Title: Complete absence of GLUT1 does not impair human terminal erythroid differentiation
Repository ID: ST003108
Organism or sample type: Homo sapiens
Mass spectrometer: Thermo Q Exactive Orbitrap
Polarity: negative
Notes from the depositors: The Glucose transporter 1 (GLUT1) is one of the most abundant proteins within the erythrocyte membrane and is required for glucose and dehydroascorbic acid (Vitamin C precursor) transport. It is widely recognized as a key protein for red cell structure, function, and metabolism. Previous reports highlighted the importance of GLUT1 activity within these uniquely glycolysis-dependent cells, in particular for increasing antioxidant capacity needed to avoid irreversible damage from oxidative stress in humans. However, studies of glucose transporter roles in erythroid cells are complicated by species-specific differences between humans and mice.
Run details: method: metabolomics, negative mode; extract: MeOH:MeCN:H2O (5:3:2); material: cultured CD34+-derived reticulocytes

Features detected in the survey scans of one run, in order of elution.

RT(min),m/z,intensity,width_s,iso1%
4.72,149.023,1.6e3,14,-
4.72,140.034,1.3e3,11,-
4.73,162.967,1.1e4,2,-
4.73,171.065,2.5e3,8,-
4.73,108.020,2.5e3,6,-
4.73,153.091,2.0e3,25,-
4.73,684.173,2.0e3,8,-
4.73,805.104,1.8e3,5,-
4.73,144.073,1.6e3,6,-
4.73,126.055,1.6e3,6,-
4.73,346.056,1.5e3,13,-
4.73,186.938,1.5e3,22,-
4.73,217.853,1.4e3,5,-
4.73,172.141,1.4e3,6,-
4.73,169.122,1.3e3,6,-
4.74,304.964,2.6e3,26,-
4.74,198.896,1.9e3,18,-
4.74,238.884,1.5e3,12,-
4.74,201.112,1.5e3,11,-
4.75,125.059,2.0e3,16,-
4.75,258.921,1.8e3,14,-
4.76,108.020,1.8e3,3,-
4.76,350.838,1.7e3,6,-
4.76,173.994,1.4e3,5,-
4.76,304.940,1.3e3,9,-
4.76,150.888,1.3e4,6,-
4.76,158.892,1.1e4,9,-
4.76,135.049,1.8e3,6,-
4.76,198.917,1.7e3,14,-
4.76,140.984,1.6e3,2,-
4.76,197.118,1.5e3,3,-
4.76,143.034,1.4e3,14,-
4.77,118.925,7.9e3,8,-
4.77,170.045,2.5e3,3,-
4.77,157.011,2.0e3,9,-
4.77,176.894,1.6e3,3,-
4.77,209.849,1.5e3,15,-
4.77,201.076,1.3e3,4,-
4.77,210.848,1.3e3,4,-
4.77,194.883,1.3e3,5,-
4.78,157.049,1.7e3,26,-
4.78,74.992,1.6e3,5,-
4.79,894.157,1.4e3,13,-
4.79,180.951,1.4e3,22,-
4.80,139.002,1.5e3,6,-
4.80,168.972,1.5e3,7,-
4.80,176.858,1.4e3,5,-
4.81,126.055,1.6e3,6,-
4.81,158.081,1.4e3,8,-
4.81,789.145,1.3e3,8,-
4.82,99.007,2.7e3,10,-
4.82,125.023,1.4e3,7,-
4.82,158.949,1.3e3,7,-
4.82,198.892,2.3e3,27,-
4.82,189.006,1.6e3,5,-
4.82,236.887,1.6e3,7,-
4.82,668.142,1.5e3,6,-
4.82,179.859,1.5e3,5,-
4.82,196.928,1.3e3,7,-
4.83,162.967,1.1e4,10,-
4.83,803.198,1.7e3,5,-
4.83,266.941,1.6e3,16,-
4.83,214.939,1.5e3,9,-
4.83,125.096,1.5e3,12,-
4.83,300.953,1.4e3,9,-
4.83,320.862,1.4e3,6,-
4.83,109.028,1.3e3,7,-
4.84,140.985,3.1e3,3,-
4.84,176.883,1.5e3,7,-
4.84,133.013,1.4e3,5,-
4.84,108.020,1.4e3,9,-
4.84,227.165,1.4e3,7,-
4.85,242.867,1.3e3,8,-
4.86,297.244,1.9e3,10,-
4.87,641.126,1.7e3,3,-
4.87,97.039,1.4e3,7,-
4.87,110.035,1.3e3,4,-
4.88,91.028,1.6e3,8,-
4.88,139.909,1.3e3,9,-
4.88,200.889,1.5e3,11,-
4.90,362.891,1.5e3,7,-
4.90,293.176,1.3e3,7,-
4.91,158.892,7.9e3,5,-
4.91,103.002,1.6e3,4,-
4.91,273.883,1.3e3,4,-
4.93,134.972,1.1e4,3,-
4.93,118.925,7.4e3,10,-
4.93,211.133,1.7e3,5,-
4.94,140.034,1.7e3,4,-
4.94,224.933,1.4e3,11,-
4.95,162.967,1.1e4,5,-
4.97,206.949,1.7e3,26,-
